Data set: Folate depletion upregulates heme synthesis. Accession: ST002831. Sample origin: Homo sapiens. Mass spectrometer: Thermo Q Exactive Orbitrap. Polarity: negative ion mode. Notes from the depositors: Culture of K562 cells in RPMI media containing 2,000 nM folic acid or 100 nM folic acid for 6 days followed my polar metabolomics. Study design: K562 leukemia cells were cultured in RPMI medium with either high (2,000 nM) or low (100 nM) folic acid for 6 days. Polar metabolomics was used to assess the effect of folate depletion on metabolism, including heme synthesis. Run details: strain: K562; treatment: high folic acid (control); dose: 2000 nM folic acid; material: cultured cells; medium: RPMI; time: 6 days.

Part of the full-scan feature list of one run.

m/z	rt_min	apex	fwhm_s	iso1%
229.046	2.84	2.8e5	12	-
345.094	2.84	1.1e5	26	-
181.014	2.86	8.4e5	13	-
242.067	2.86	7.4e5	19	13
121.041	2.86	6.9e5	19	-
185.045	2.86	6.6e5	17	-
195.030	2.86	4.9e5	19	-
231.014	2.86	3.0e5	12	-
358.078	2.86	2.8e5	32	-
137.024	2.86	1.8e5	11	-
200.056	2.86	1.5e5	21	-
249.051	2.86	1.5e5	13	-
177.040	2.86	1.5e5	9	-
227.067	2.86	1.5e5	19	-
273.040	2.86	1.1e5	15	-
372.057	2.86	9.9e4	8	-
223.036	2.86	9.7e4	9	-
71.014	2.86	8.4e4	9	-
371.073	2.86	8.2e4	6	-
404.083	2.88	2.3e5	19	23
282.062	2.88	1.7e5	14	-
224.020	2.89	7.4e5	15	-
256.054	2.89	5.3e5	13	18
217.035	2.89	3.9e5	13	-
413.084	2.89	3.8e5	16	-
213.051	2.89	3.3e5	26	-
338.063	2.89	1.6e5	11	-
230.067	2.89	1.4e5	11	-
335.052	2.89	1.4e5	10	-
370.078	2.89	1.3e5	17	-
233.155	2.89	1.2e5	9	-
312.083	2.89	1.1e5	15	-
241.046	2.89	1.0e5	26	-
343.067	2.89	1.0e5	11	-
223.072	2.89	1.0e5	6	-
547.094	2.89	9.8e4	11	-
379.078	2.89	9.4e4	9	-
166.051	2.93	2.8e5	15	-
72.009	2.93	2.5e5	11	-
225.051	2.93	1.6e5	8	-
271.046	2.93	1.5e5	12	-
230.030	2.93	1.2e5	9	-
381.046	2.93	1.1e5	10	-
358.115	2.93	1.1e5	6	-
269.030	2.93	1.1e5	11	-
276.072	2.93	1.0e5	17	-
321.046	2.93	9.6e4	6	-
299.052	2.93	8.8e4	6	-
387.105	2.93	8.1e4	6	-
156.991	2.96	6.9e5	15	-
157.038	2.96	6.0e5	13	-
311.052	2.96	3.4e5	19	-
385.041	2.96	2.4e5	6	-
373.089	2.96	2.1e5	6	-
257.077	2.96	2.1e5	6	-
380.062	2.96	2.1e5	9	-
335.062	2.96	2.0e5	8	-
263.060	2.96	1.8e5	11	-
329.062	2.96	1.5e5	6	-
262.064	2.96	1.4e5	9	-
234.986	2.96	1.4e5	6	-
317.070	2.96	1.2e5	6	-
569.040	2.96	1.1e5	6	-
374.109	2.96	1.1e5	6	-
341.063	2.96	1.1e5	6	-
123.056	3.00	8.1e5	13	-
226.072	3.00	5.8e5	14	-
315.035	3.00	3.5e5	9	-
356.099	3.00	3.2e5	17	-
284.041	3.00	2.8e5	17	-
303.072	3.00	2.7e5	6	-
355.078	3.00	2.5e5	21	-
554.079	3.00	2.4e5	21	-
286.093	3.00	2.0e5	16	-
276.535	3.00	1.5e5	6	-
302.088	3.00	1.5e5	6	-
385.059	3.00	1.3e5	6	-
280.057	3.00	1.2e5	6	-
347.062	3.00	1.2e5	11	-
301.068	3.02	1.4e5	11	-
165.019	3.04	7.3e5	30	-
374.073	3.04	6.3e5	14	-
268.046	3.04	4.1e5	21	-
88.004	3.04	3.8e5	17	-
157.033	3.04	3.7e5	9	-
211.036	3.04	3.2e5	47	-
131.035	3.04	3.2e5	19	-
115.051	3.04	2.9e5	13	-
156.971	3.04	2.7e5	9	-
225.051	3.04	2.6e5	6	-
100.040	3.04	2.5e5	13	-
239.535	3.04	2.3e5	9	-
419.063	3.04	2.2e5	10	-
340.067	3.04	2.1e5	5	-
226.044	3.04	1.7e5	6	-
268.082	3.04	1.5e5	9	-
273.009	3.04	1.5e5	6	-
337.067	3.04	1.4e5	26	-
286.028	3.04	1.4e5	6	-
230.030	3.04	1.4e5	6	-
